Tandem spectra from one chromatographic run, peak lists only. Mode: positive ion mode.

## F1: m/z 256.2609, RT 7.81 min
#mass/charge  RelativeIntensity
88.0742  13
102.0892  12
116.1049  4
130.1192  3
256.2610  100

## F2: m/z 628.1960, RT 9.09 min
#mass/charge  RelativeIntensity
223.0625  60
225.0403  10
266.9965  16
281.0507  23
282.0480  11
285.0050  31
299.0609  35
300.0634  12
341.0175  11
355.0679  100
356.0690  34
357.0650  14
359.0326  14
371.0996  20

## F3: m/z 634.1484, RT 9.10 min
#mass/charge  RelativeIntensity
356.0656  7
357.0619  13
358.0597  10
634.1521  100

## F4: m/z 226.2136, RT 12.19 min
#mass/charge  RelativeIntensity
96.9360  26
114.9541  66
115.9609  25
116.9492  28
116.9697  83
118.9664  26
126.9664  32
128.9596  28
132.9604  23
148.9586  100
150.9539  51
155.9722  47
158.9537  46
169.9509  25

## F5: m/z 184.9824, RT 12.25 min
#mass/charge  RelativeIntensity
72.9360  31
90.9466  35
97.9665  43
112.9534  36
113.9609  67
116.9696  75
118.9403  100
126.9655  48
128.9372  37
130.9632  32
136.9506  43
148.9582  91
150.9551  33
158.9550  38

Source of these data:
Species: Mus musculus
MS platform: impact
Sample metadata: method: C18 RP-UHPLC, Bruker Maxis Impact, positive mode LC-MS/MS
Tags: GNPS, Metabolomics, mus musculus
MassIVE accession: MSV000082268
